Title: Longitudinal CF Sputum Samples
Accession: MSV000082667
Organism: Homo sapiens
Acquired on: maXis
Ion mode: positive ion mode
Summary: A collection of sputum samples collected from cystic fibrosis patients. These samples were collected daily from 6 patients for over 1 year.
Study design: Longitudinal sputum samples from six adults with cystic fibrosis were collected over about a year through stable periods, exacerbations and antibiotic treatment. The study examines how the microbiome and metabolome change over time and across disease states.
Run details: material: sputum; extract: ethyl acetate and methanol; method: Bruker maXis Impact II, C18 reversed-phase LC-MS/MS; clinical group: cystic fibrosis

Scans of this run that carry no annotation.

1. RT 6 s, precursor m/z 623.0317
540.006[100.0%]
623.030[80.9%]

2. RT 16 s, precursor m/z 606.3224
256.715[100.0%]
254.720[75.1%]
196.785[71.7%]
258.709[40.3%]
198.781[38.3%]
302.705[36.3%]
244.770[25.7%]
138.850[22.3%]
140.845[20.0%]
200.776[12.0%]
280.731[10.9%]
432.511[9.4%]
488.459[9.2%]
80.913[8.9%]
430.516[8.4%]
222.796[7.7%]
164.864[7.6%]
282.727[7.5%]
476.510[6.9%]
338.664[6.4%]
304.704[6.1%]
606.329[5.7%]
546.406[5.2%]
262.771[5.0%]

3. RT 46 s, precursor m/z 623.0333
623.032[100.0%]
540.002[82.1%]
477.994[48.4%]

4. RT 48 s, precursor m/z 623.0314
623.028[100.0%]
540.006[49.9%]
558.020[23.1%]
393.966[21.6%]
415.965[18.3%]
541.004[18.3%]

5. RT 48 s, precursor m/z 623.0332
623.031[100.0%]
540.004[53.6%]
475.995[24.7%]
477.986[24.2%]
413.971[22.3%]
558.021[17.2%]
455.988[15.4%]
274.931[13.2%]

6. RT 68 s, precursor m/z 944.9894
944.989[100.0%]
452.829[43.3%]
604.735[37.0%]
556.702[34.1%]
148.944[26.1%]
518.790[20.1%]
756.680[18.9%]

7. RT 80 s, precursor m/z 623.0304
623.026[100.0%]
540.001[84.9%]
477.996[48.3%]
475.990[34.7%]
558.015[32.8%]
541.020[26.8%]
413.979[25.7%]
455.973[25.7%]
393.970[23.6%]
247.924[18.5%]
290.007[16.2%]
395.973[15.3%]
496.801[12.8%]
478.995[12.6%]
411.975[12.5%]
529.830[12.5%]
559.017[11.7%]
586.893[11.7%]
391.967[11.5%]
602.019[11.5%]
188.004[11.1%]
353.964[10.9%]

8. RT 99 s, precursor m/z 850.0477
808.005[100.0%]
808.995[25.3%]
850.043[10.6%]
634.797[8.8%]
807.938[7.2%]
800.850[7.1%]
811.033[7.1%]
560.613[6.4%]
552.789[6.2%]
480.913[5.8%]
609.297[5.4%]
624.761[5.2%]
440.792[5.2%]
671.770[5.1%]

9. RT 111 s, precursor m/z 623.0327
540.002[100.0%]
623.031[52.6%]
558.012[36.8%]
232.924[20.6%]
227.924[20.3%]
139.989[17.6%]
350.967[17.4%]
380.765[16.0%]
477.989[15.2%]
415.966[15.0%]
559.024[14.8%]
287.947[14.0%]
274.903[13.6%]
463.324[13.6%]
410.807[13.2%]
546.815[13.0%]
270.922[12.3%]
296.832[11.7%]

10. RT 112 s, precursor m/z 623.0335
540.002[100.0%]
623.025[71.8%]
558.019[51.6%]
415.968[32.7%]
540.996[23.9%]
250.906[23.1%]
477.978[22.2%]
524.774[18.7%]
351.958[18.2%]
468.846[16.3%]
393.970[15.4%]
475.994[15.2%]
434.970[15.0%]
311.010[14.0%]
518.763[13.5%]
290.998[13.3%]
228.939[13.1%]
270.928[12.9%]
526.925[12.8%]
440.837[12.1%]
395.808[10.8%]
457.005[10.7%]
455.973[10.1%]

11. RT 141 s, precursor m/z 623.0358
623.031[100.0%]
540.021[72.4%]
455.989[42.1%]
558.030[39.0%]
512.808[26.9%]
415.969[25.9%]
559.021[23.7%]
350.855[21.8%]
357.190[21.3%]
414.978[19.9%]
329.970[19.6%]
289.929[19.4%]
331.959[18.4%]
274.940[17.4%]
443.822[17.0%]
393.973[16.5%]
232.919[16.2%]
490.777[16.2%]
542.857[16.2%]
413.971[15.7%]

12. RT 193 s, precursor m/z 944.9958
944.988[100.0%]
115.033[29.0%]
427.965[26.7%]
495.837[26.7%]
718.599[25.1%]
795.665[24.8%]
559.179[22.8%]
514.857[21.2%]
795.569[20.6%]
667.689[19.3%]
815.679[18.7%]
521.840[18.3%]
688.754[18.3%]

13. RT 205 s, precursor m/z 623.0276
623.030[100.0%]
540.004[81.1%]
455.994[56.2%]
478.987[35.5%]
99.995[33.5%]
475.993[31.0%]
558.019[27.8%]
478.018[26.2%]
292.927[25.9%]
520.001[23.9%]
474.860[23.6%]
284.874[23.0%]
456.919[22.7%]
395.958[22.4%]
484.844[22.4%]
183.020[21.7%]
445.894[21.7%]
396.901[21.4%]
438.808[21.1%]
448.191[21.1%]
383.879[20.8%]
370.833[20.4%]
446.812[18.8%]
543.752[18.2%]

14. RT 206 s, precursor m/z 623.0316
623.038[100.0%]
540.000[92.3%]
558.017[65.4%]
456.013[31.7%]
515.897[29.9%]
204.967[29.6%]
474.832[25.7%]
125.988[25.1%]
290.923[24.3%]
330.013[24.3%]
439.162[24.0%]
477.987[23.7%]
348.001[23.1%]
395.963[23.1%]
541.008[22.5%]
462.854[22.2%]
280.845[21.3%]
186.961[21.0%]
393.970[20.7%]
432.805[20.7%]
548.167[20.7%]
370.917[20.1%]
479.839[19.8%]
331.971[18.9%]
294.838[18.3%]
404.891[18.3%]
550.822[18.3%]
476.930[18.1%]
469.885[17.5%]
288.929[17.2%]

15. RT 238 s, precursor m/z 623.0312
540.010[100.0%]
623.030[95.2%]
558.009[72.5%]
477.981[43.3%]
142.944[37.4%]
455.997[30.1%]
478.996[29.5%]
290.915[26.5%]
499.863[24.8%]
475.979[24.5%]
496.733[24.2%]
331.945[23.0%]
522.281[22.7%]
358.805[22.4%]
413.959[22.4%]
491.979[21.5%]
393.090[21.2%]
446.924[21.2%]
285.182[20.9%]
204.971[20.3%]
292.925[20.3%]
479.041[20.1%]
416.975[19.8%]
363.087[19.5%]
486.792[19.5%]
312.923[18.9%]
398.919[18.9%]
393.177[18.3%]
411.897[18.0%]
288.929[17.7%]
464.666[17.4%]
416.913[17.1%]
483.266[17.1%]
381.859[16.8%]

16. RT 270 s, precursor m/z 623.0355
540.006[100.0%]
477.987[75.4%]
393.896[30.8%]
415.967[28.6%]
180.892[27.6%]
540.997[27.1%]
140.003[26.6%]
455.978[22.6%]
171.113[20.8%]
457.003[20.5%]
371.981[18.8%]
247.988[17.0%]
367.006[15.5%]
459.169[15.5%]
512.679[15.5%]
396.950[15.0%]
416.951[15.0%]
502.261[14.8%]
376.908[14.5%]

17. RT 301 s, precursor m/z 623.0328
540.013[100.0%]
623.033[75.2%]
354.956[64.6%]
540.995[42.9%]
370.948[42.5%]
472.928[41.0%]
509.230[38.3%]
275.922[37.2%]
469.366[36.5%]
372.918[34.2%]
475.987[32.3%]
440.042[31.6%]
338.238[31.2%]
413.965[30.8%]
372.951[30.1%]
319.955[29.7%]
270.979[29.3%]
483.928[29.3%]
377.864[28.6%]
485.346[27.8%]
516.026[27.8%]
318.771[27.4%]
199.002[26.3%]
339.218[26.3%]
457.000[26.3%]
350.880[25.2%]
477.984[25.2%]
558.029[25.2%]
540.164[24.4%]
302.976[24.0%]
386.960[24.0%]
416.950[24.0%]
510.736[22.9%]
542.003[22.2%]
346.926[21.8%]
186.963[21.4%]

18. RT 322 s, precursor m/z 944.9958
944.992[100.0%]
839.083[46.0%]
761.384[37.0%]
534.955[27.0%]
942.147[26.0%]
666.810[25.3%]
803.783[25.3%]
115.034[24.7%]
769.115[24.7%]
599.000[24.0%]
204.084[22.7%]
170.099[21.7%]
563.713[21.7%]
409.160[20.3%]
708.824[20.3%]
395.194[19.7%]
427.193[19.7%]
552.136[19.7%]
849.040[19.3%]
716.686[19.0%]

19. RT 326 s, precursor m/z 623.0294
623.024[100.0%]
540.014[98.6%]
477.988[68.8%]
96.922[58.3%]
475.991[56.4%]
456.018[53.7%]
287.957[50.9%]
547.961[47.7%]
558.022[45.9%]
408.796[45.4%]
530.253[45.4%]
195.094[43.1%]
452.989[43.1%]
431.802[41.3%]
341.891[40.8%]
457.984[39.9%]
162.962[39.0%]
331.953[39.0%]
447.104[38.1%]
525.080[36.2%]
393.958[35.8%]
269.939[35.3%]
228.934[34.4%]
295.187[34.4%]
422.933[34.4%]
171.075[34.0%]
484.808[34.0%]
557.966[33.0%]
411.723[32.6%]
165.020[31.7%]
476.953[31.2%]
285.958[30.3%]
377.000[30.3%]
369.919[29.8%]
493.005[29.4%]
462.690[28.9%]

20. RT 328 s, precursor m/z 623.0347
623.029[100.0%]
539.997[57.4%]
537.999[50.5%]
477.984[49.2%]
316.830[36.7%]
464.382[32.6%]
374.913[31.7%]
464.787[31.3%]
421.888[31.0%]
557.998[29.8%]
182.130[29.5%]
365.195[28.8%]
455.992[28.8%]
341.187[28.2%]
101.069[27.6%]
326.985[27.6%]
129.062[27.3%]
527.293[26.0%]
344.210[25.7%]
485.967[25.4%]
323.144[24.1%]
289.932[23.5%]
547.969[23.5%]
358.226[22.3%]
243.949[21.6%]
291.159[20.4%]
482.259[20.4%]
302.757[20.1%]
437.016[18.5%]
457.027[18.2%]

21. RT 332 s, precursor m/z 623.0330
623.029[100.0%]
540.006[44.4%]
129.064[30.4%]
198.124[30.4%]
204.057[27.8%]
416.003[24.9%]
147.957[24.3%]
432.714[24.1%]
188.100[23.8%]
290.900[21.5%]
403.082[21.5%]
540.998[20.9%]
126.058[20.6%]
237.115[20.6%]
372.937[20.6%]
415.959[20.6%]
423.216[19.8%]
393.972[19.2%]
545.404[19.2%]
318.964[18.9%]
339.177[18.9%]
448.093[18.1%]
173.087[17.8%]
510.270[17.2%]
567.091[16.6%]

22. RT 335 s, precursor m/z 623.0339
540.002[100.0%]
393.966[59.7%]
623.036[37.3%]
86.094[34.8%]
558.008[31.9%]
477.989[31.1%]
411.973[30.0%]
360.900[27.8%]
110.067[27.6%]
237.116[27.6%]
475.996[27.6%]
415.965[26.8%]
185.949[24.9%]
191.963[24.3%]
414.201[24.3%]
222.157[23.8%]
511.970[23.5%]
469.966[22.7%]
515.058[22.4%]
385.956[22.2%]
409.824[21.9%]
456.777[21.3%]
227.171[20.5%]
402.809[20.5%]
458.678[20.0%]
570.283[20.0%]
559.008[19.7%]
428.948[19.2%]
381.087[18.9%]
559.074[18.6%]
279.168[18.4%]
492.891[18.1%]
455.987[17.6%]
476.053[17.0%]
540.060[17.0%]
518.850[16.8%]

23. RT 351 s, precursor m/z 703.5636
184.073[100.0%]
285.005[11.4%]
302.861[9.7%]
145.097[9.5%]
686.866[8.8%]
314.208[8.0%]
400.827[8.0%]
560.984[8.0%]
260.138[7.8%]
357.021[7.8%]
456.917[7.7%]
183.020[7.2%]
334.783[7.2%]
425.233[7.2%]
324.942[7.1%]
514.967[7.1%]
464.799[7.0%]
687.836[6.7%]
279.149[6.6%]
370.175[6.2%]
530.922[6.2%]
605.052[6.1%]
491.785[6.1%]
202.104[6.0%]
644.006[6.0%]
421.063[5.9%]
378.972[5.7%]
572.886[5.7%]
610.743[5.7%]
628.726[5.6%]
565.898[5.4%]
588.358[5.4%]
687.022[5.4%]

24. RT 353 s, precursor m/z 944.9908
944.990[100.0%]
184.081[58.6%]
688.128[58.2%]
644.029[47.3%]
229.137[44.1%]
807.738[42.7%]
225.103[40.9%]
640.772[39.1%]
366.135[38.6%]
858.718[38.6%]
559.274[38.2%]
374.863[37.3%]
764.326[37.3%]
273.978[34.6%]
925.002[34.1%]
197.122[33.6%]
563.363[33.6%]
858.148[30.0%]
331.217[29.6%]
455.283[29.6%]
605.559[27.3%]
352.242[26.4%]
562.665[26.4%]
779.041[26.4%]
828.948[26.4%]
645.350[25.9%]

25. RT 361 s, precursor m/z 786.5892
184.073[100.0%]
605.550[65.6%]
603.529[14.6%]
604.542[12.6%]
606.550[11.9%]
337.276[10.7%]
267.269[7.7%]
582.303[6.8%]
245.236[6.3%]
135.113[6.0%]
165.166[5.9%]
339.297[5.9%]
183.145[5.1%]
274.084[5.0%]
606.599[5.0%]
341.308[4.8%]
419.872[4.8%]
524.212[4.8%]
644.831[4.7%]
205.191[4.7%]
605.653[4.6%]
350.852[4.5%]
620.795[4.3%]
106.045[4.2%]
625.772[4.1%]
410.803[4.1%]
352.296[4.0%]

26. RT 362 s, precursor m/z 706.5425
184.072[100.0%]
185.075[13.2%]
630.559[10.7%]
657.672[9.8%]
612.812[8.0%]
334.180[7.7%]
254.183[7.0%]
269.270[6.3%]
422.227[6.2%]
229.115[5.5%]
531.406[5.4%]
181.084[5.2%]
320.961[5.2%]
323.298[5.2%]
413.864[5.2%]
602.354[5.2%]
327.253[5.1%]
499.157[5.0%]
430.867[4.8%]
575.935[4.8%]
556.225[4.7%]
590.329[4.7%]
480.843[4.5%]
336.150[4.4%]
345.147[4.4%]
400.187[4.4%]
410.234[4.4%]
563.528[4.4%]
342.895[4.2%]
643.111[4.2%]

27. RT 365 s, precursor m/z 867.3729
453.165[100.0%]
454.175[22.1%]
455.175[16.9%]
437.190[9.0%]
201.124[6.0%]
109.098[4.1%]

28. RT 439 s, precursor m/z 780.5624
184.072[100.0%]
146.979[14.8%]
387.283[10.0%]
361.273[8.9%]
597.478[6.8%]
722.487[6.7%]
124.999[5.9%]
721.487[5.9%]
723.515[5.8%]
363.295[5.7%]
107.085[5.5%]
133.066[5.1%]
777.543[4.9%]
592.574[4.8%]
575.509[4.6%]

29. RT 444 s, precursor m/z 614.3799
138.053[100.0%]
520.507[57.0%]
264.267[33.3%]
168.067[27.5%]
186.077[21.9%]
521.510[16.2%]
502.493[13.7%]
282.274[13.4%]
204.089[12.9%]
526.823[11.0%]
265.273[9.8%]
367.135[9.8%]
104.104[8.9%]
353.161[8.7%]
551.278[8.1%]
138.995[8.0%]
253.148[7.8%]
341.306[7.4%]
266.297[7.2%]
439.275[6.8%]
213.957[6.6%]
308.769[6.6%]
185.089[6.5%]
577.521[6.5%]
449.760[6.2%]
541.371[6.2%]
504.505[6.1%]
139.064[6.0%]
383.239[5.9%]
527.693[5.9%]
358.815[5.6%]
168.111[5.5%]
252.276[5.4%]
549.493[5.4%]

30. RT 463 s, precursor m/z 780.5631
184.072[100.0%]
146.981[14.7%]
387.286[12.4%]
389.304[12.2%]
721.493[7.5%]
723.498[6.6%]
337.267[6.2%]
385.279[4.8%]
109.099[4.6%]
361.272[4.1%]
599.505[4.0%]

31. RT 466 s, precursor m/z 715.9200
184.071[100.0%]
575.501[22.8%]
577.528[18.5%]
339.283[12.7%]
576.492[8.4%]
337.279[6.1%]
366.146[5.3%]
185.076[4.4%]
128.039[4.1%]

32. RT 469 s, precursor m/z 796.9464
184.073[100.0%]
366.140[47.6%]
204.085[30.0%]
794.600[27.4%]
520.507[18.5%]
138.053[11.7%]
168.061[10.9%]
195.000[10.6%]
793.599[9.6%]
653.548[6.6%]
605.555[6.1%]
599.039[5.8%]
264.263[5.6%]
691.235[5.6%]
339.284[5.5%]
185.076[5.3%]
608.555[5.2%]
793.740[4.6%]
641.373[4.5%]
362.270[4.5%]
274.089[4.2%]
761.346[4.1%]
795.433[4.0%]

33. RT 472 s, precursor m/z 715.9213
184.073[100.0%]
575.503[29.2%]
577.514[15.3%]
204.085[10.4%]
339.281[8.8%]
576.512[6.4%]
138.051[5.5%]
651.749[4.9%]
338.280[4.5%]
337.127[4.4%]
126.061[4.4%]
263.241[4.1%]

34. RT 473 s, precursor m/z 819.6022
184.073[100.0%]
185.075[16.7%]
633.582[10.6%]
204.080[10.4%]
757.534[9.2%]
632.565[9.1%]
264.270[7.8%]
816.419[7.7%]
215.055[7.6%]
631.554[6.7%]
630.550[6.5%]
554.235[6.4%]
186.073[6.0%]
659.906[6.0%]
471.338[5.9%]
619.450[5.8%]
120.085[5.8%]
785.498[5.5%]
559.395[5.3%]
184.110[5.1%]
366.134[5.0%]
501.200[4.9%]
689.304[4.9%]
339.282[4.8%]
432.220[4.7%]
674.677[4.7%]
211.098[4.7%]
265.254[4.5%]
756.543[4.5%]
138.054[4.4%]
337.266[4.3%]
420.048[4.3%]
542.387[4.3%]
262.048[4.2%]
159.086[4.2%]
619.516[4.2%]

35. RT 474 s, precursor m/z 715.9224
184.073[100.0%]
575.501[31.9%]
577.520[28.6%]
204.084[13.8%]
576.502[10.5%]
366.135[9.0%]
186.078[8.8%]
339.290[7.3%]
578.512[4.5%]
337.272[4.3%]

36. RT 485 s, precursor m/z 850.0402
184.073[100.0%]
808.004[20.1%]
406.180[5.6%]
808.088[5.5%]
543.894[5.0%]
396.248[4.9%]
275.100[4.8%]
137.146[4.3%]
806.590[4.1%]
689.383[4.1%]
789.573[4.1%]
227.187[4.0%]

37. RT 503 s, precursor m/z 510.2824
510.280[100.0%]
453.215[29.1%]
133.098[10.1%]
355.249[9.8%]
337.067[8.4%]
207.098[7.8%]
320.114[7.7%]
347.287[7.7%]
397.160[7.6%]
211.093[7.5%]
421.251[7.5%]
401.283[6.3%]
419.180[6.0%]
478.335[5.9%]
245.025[5.8%]
478.215[5.7%]
398.154[5.6%]
145.071[5.1%]
437.224[5.1%]
415.171[5.0%]

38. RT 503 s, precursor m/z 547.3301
375.171[100.0%]
319.107[47.7%]
431.232[28.7%]
376.174[21.9%]
263.045[13.7%]
320.114[8.8%]
134.034[7.3%]
277.180[5.8%]
377.393[5.6%]
95.087[5.6%]
100.930[5.4%]
371.232[5.4%]
84.081[5.3%]
487.298[5.2%]
377.243[4.7%]
531.259[4.3%]
375.131[4.2%]

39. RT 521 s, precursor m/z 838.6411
184.072[100.0%]
651.540[11.3%]
781.553[9.6%]
776.597[8.8%]
835.670[8.4%]
578.536[7.9%]
576.499[7.6%]
653.546[7.3%]
579.521[6.8%]
652.602[6.4%]
146.985[6.3%]
782.564[6.1%]
835.598[6.1%]
838.651[5.8%]
575.503[5.7%]
653.619[5.5%]
577.549[5.1%]
723.482[5.1%]
780.555[5.1%]
783.559[5.0%]
792.578[5.0%]
303.303[4.9%]
124.996[4.8%]
578.510[4.7%]
474.360[4.7%]
605.620[4.7%]
629.561[4.7%]
334.322[4.5%]
599.510[4.4%]
294.961[4.3%]
361.275[4.3%]
836.672[4.2%]
363.273[4.1%]
809.026[4.1%]
207.992[4.1%]
778.631[4.1%]

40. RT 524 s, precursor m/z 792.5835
184.073[100.0%]
605.549[63.3%]
606.552[31.1%]
607.553[7.2%]
185.077[6.3%]
604.535[5.1%]
265.248[5.0%]
792.591[4.1%]
